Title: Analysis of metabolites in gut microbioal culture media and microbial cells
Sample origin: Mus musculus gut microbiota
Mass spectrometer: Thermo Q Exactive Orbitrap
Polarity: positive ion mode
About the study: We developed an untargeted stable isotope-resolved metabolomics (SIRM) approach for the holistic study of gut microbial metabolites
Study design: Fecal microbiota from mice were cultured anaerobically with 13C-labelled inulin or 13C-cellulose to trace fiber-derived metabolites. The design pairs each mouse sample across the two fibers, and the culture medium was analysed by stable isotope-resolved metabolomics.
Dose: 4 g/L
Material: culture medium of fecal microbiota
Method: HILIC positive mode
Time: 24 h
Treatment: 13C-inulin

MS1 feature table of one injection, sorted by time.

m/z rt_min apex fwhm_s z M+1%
340.1529 9.12 8.6e5 11 - -
676.2593 9.12 8.3e5 10 - -
275.1532 9.15 5.6e6 13 - -
274.1029 9.15 3.4e6 11 - -
258.1460 9.15 2.4e6 14 - -
124.0790 9.15 2.2e6 4 - -
180.0324 9.15 8.7e5 11 - -
162.0492 9.15 7.7e5 10 - -
122.0966 9.17 6.7e6 16 - -
484.2394 9.17 2.6e6 27 - -
376.1708 9.17 2.0e6 20 1 20
415.1300 9.17 1.1e6 21 - -
219.0972 9.17 8.0e5 14 - -
269.0974 9.19 7.2e6 10 - -
76.0674 9.19 4.8e6 6 - -
271.0687 9.19 4.5e6 11 1 10
269.0620 9.19 2.8e6 11 1 20
122.0272 9.19 2.3e6 14 - -
274.1869 9.19 1.9e6 16 - -
484.2596 9.19 1.5e6 34 - -
268.0941 9.19 1.3e6 9 - -
426.2112 9.19 8.6e5 16 - -
74.0971 9.22 7.2e6 24 1 5
147.0763 9.22 5.3e6 6 - -
74.0608 9.22 4.8e6 11 - -
150.0494 9.22 4.1e6 11 1 8
132.0655 9.22 3.2e6 19 1 7
172.0603 9.22 2.1e6 10 - -
424.2036 9.22 1.8e6 24 - -
263.6171 9.22 1.7e6 11 - -
135.1015 9.22 8.9e5 34 - -
526.2274 9.22 8.2e5 11 - -
239.1137 9.22 7.8e5 11 - -
124.0790 9.24 7.5e6 10 1 4
76.0675 9.24 6.4e6 7 - -
262.6137 9.24 2.0e6 11 - -
77.0708 9.24 1.8e6 10 - -
105.0654 9.24 1.2e6 13 - -
368.1656 9.24 1.0e6 34 - -
306.0571 9.24 9.8e5 9 - -
524.2196 9.24 9.7e5 11 1 28
104.0620 9.24 9.4e5 11 - -
483.2554 9.27 5.7e6 21 - -
175.0712 9.27 5.6e6 4 - -
154.0168 9.27 3.1e6 10 - -
343.0623 9.27 2.4e6 10 1 12
389.1660 9.27 1.9e6 33 1 22
189.1232 9.27 1.8e6 14 1 19
60.9108 9.27 1.8e6 13 - -
287.1709 9.27 1.1e6 14 - -
214.1289 9.27 9.3e5 13 - -
150.0669 9.27 9.2e5 7 - -
223.0914 9.27 9.0e5 10 - -
152.1102 9.27 8.0e5 13 - -
135.0666 9.29 2.1e6 13 - -
378.0782 9.29 2.0e6 10 - -
605.2589 9.29 1.4e6 13 1 28
152.0736 9.29 1.1e6 6 - -
299.0361 9.31 6.5e6 10 1 7
665.2797 9.31 4.7e6 16 1 39
319.0953 9.31 4.0e6 11 1 15
152.0931 9.31 2.6e6 13 - -
236.1041 9.31 2.3e6 10 - -
191.1299 9.31 1.8e6 21 - -
102.0553 9.31 1.7e6 19 - -
299.0997 9.31 1.7e6 16 - -
263.1157 9.31 8.7e5 14 - -
272.1238 9.31 7.9e5 10 - -
256.0924 9.34 6.3e6 9 - -
257.0957 9.34 2.1e6 11 - -
84.0450 9.34 1.7e6 13 - -
273.0898 9.34 1.6e6 10 1 18
264.1190 9.34 9.9e5 13 - -
133.0605 9.36 2.3e6 11 - -
152.0737 9.36 1.7e6 7 - -
177.0214 9.36 1.2e6 10 - -
132.0565 9.36 1.2e6 13 - -
192.1332 9.36 1.1e6 17 - -
244.0924 9.36 8.3e5 13 - -
354.1789 9.39 5.2e6 16 - -
151.0704 9.39 4.7e6 10 - -
194.0480 9.39 4.5e6 10 1 7
225.1230 9.39 3.9e6 13 1 10
121.0964 9.39 3.8e6 9 - -
353.1751 9.39 1.8e6 16 - -
236.1599 9.39 1.1e6 13 - -
196.0096 9.39 1.0e6 11 - -
403.1749 9.39 8.8e5 13 1 16
153.0770 9.39 8.2e5 10 - -
177.1224 9.41 1.4e6 23 - -
452.1146 9.41 1.3e6 9 - -
108.0843 9.43 8.1e6 7 - -
104.0710 9.43 5.5e6 9 - -
329.1734 9.43 3.1e6 37 - -
190.1184 9.43 2.2e6 10 1 9
150.1059 9.43 1.7e6 10 - -
177.1142 9.43 1.5e6 16 - -
175.1076 9.43 1.5e6 10 - -
241.1290 9.43 1.1e6 10 - -
504.2290 9.43 1.1e6 10 - -
423.1986 9.43 7.8e5 10 - -
226.0818 9.46 2.0e6 11 - -
118.1197 9.46 1.9e6 21 - -
160.1079 9.46 1.2e6 11 - -
475.1811 9.46 9.9e5 9 - -
383.1124 9.46 9.3e5 19 - -
230.1131 9.48 2.3e6 14 1 17
87.0446 9.48 1.7e6 9 - -
508.2419 9.48 1.3e6 11 - -
83.0497 9.50 3.7e6 11 1 6
118.0814 9.53 7.4e6 19 - -
382.1092 9.53 6.1e6 19 - -
542.2382 9.53 2.3e6 10 1 29
91.0578 9.53 2.2e6 17 - -
376.0622 9.53 1.5e6 10 - -
358.1915 9.53 1.3e6 17 - -
592.2594 9.53 1.2e6 10 - -
258.9839 9.53 1.2e6 9 - -
224.1278 9.53 1.0e6 29 - -
245.0952 9.53 1.0e6 10 - -
318.1290 9.53 8.1e5 17 - -
546.1759 9.53 7.6e5 9 - -
345.1253 9.55 3.1e6 9 - -
384.1159 9.55 1.9e6 16 - -
118.0721 9.55 1.7e6 11 - -
284.1364 9.55 1.7e6 9 - -
214.1547 9.55 1.6e6 21 - -
378.0778 9.55 1.3e6 13 - -
491.2156 9.55 8.7e5 9 - -
562.2561 9.58 4.1e6 10 1 19
218.1771 9.58 2.0e6 23 - -
445.1773 9.58 1.8e6 10 - -
118.0797 9.60 5.6e6 9 - -
72.0815 9.60 5.3e6 10 - -
258.1459 9.60 4.3e6 14 - -
86.0606 9.60 2.4e6 19 - -
561.2526 9.60 9.5e5 7 - -
663.8230 9.60 9.0e5 7 - -
206.1407 9.60 8.6e5 10 - -
224.0043 9.60 8.4e5 7 - -
286.1503 9.60 8.4e5 13 - -
250.1021 9.60 7.8e5 7 - -
118.0523 9.62 5.9e6 14 - -
118.0782 9.62 2.1e6 13 - -
132.0767 9.62 2.0e6 10 - -
490.2132 9.62 1.5e6 16 - -
366.1773 9.62 1.2e6 9 - -
370.1907 9.62 9.6e5 6 - -
274.1498 9.62 9.6e5 11 - -
369.1872 9.62 9.0e5 10 - -
90.0740 9.65 2.6e6 17 - -
249.1077 9.65 2.3e6 23 - -
87.0446 9.65 2.2e6 11 - -
107.0810 9.65 2.1e6 20 - -
401.0599 9.65 1.5e6 10 - -
373.1711 9.65 1.5e6 17 - -
367.1809 9.65 1.4e6 10 - -
134.0447 9.65 1.3e6 6 - -
257.1427 9.65 1.1e6 9 - -
118.0932 9.67 4.1e6 24 - -
105.0733 9.67 3.1e6 19 - -
662.8205 9.67 2.4e6 19 2 74
100.0731 9.67 2.1e6 21 - -
564.4243 9.67 1.5e6 26 - -
83.0497 9.69 8.4e6 11 - -
146.1084 9.69 1.7e6 6 - -
219.0972 9.69 1.5e6 11 - -
133.0146 9.69 9.4e5 11 - -
454.1305 9.69 8.5e5 13 - -
283.1418 9.72 7.6e6 16 1 21
144.1018 9.72 2.0e6 24 - -
150.0492 9.72 1.9e6 13 - -
266.1153 9.72 1.6e6 16 - -
162.0863 9.72 1.1e6 14 - -
216.1227 9.72 1.1e6 13 - -
244.0916 9.72 9.1e5 13 - -
264.1087 9.74 5.7e6 16 - -
82.0657 9.74 3.2e6 17 - -
302.1341 9.74 1.7e6 13 - -
188.0915 9.74 1.5e6 10 - -
246.0982 9.74 1.3e6 16 - -
340.1835 9.74 1.2e6 7 1 31
565.4276 9.74 1.1e6 9 - -
200.0930 9.74 1.0e6 13 - -
265.1120 9.77 5.0e6 14 - -
393.1969 9.77 2.6e6 13 - -
402.2272 9.77 2.5e6 11 - -
261.0987 9.77 2.3e6 13 - -
142.0862 9.77 1.9e6 24 - -
103.0860 9.77 1.9e6 17 - -
404.2339 9.77 1.6e6 13 - -
551.2291 9.77 8.1e5 14 - -
118.0919 9.79 7.1e6 23 - -
106.0502 9.79 5.6e6 13 - -
263.1054 9.79 3.2e6 17 - -
262.1021 9.79 3.1e6 16 - -
245.1128 9.79 2.8e6 17 - -
118.0945 9.79 2.4e6 14 - -
104.0894 9.79 2.3e6 17 - -
403.2303 9.79 2.1e6 17 - -
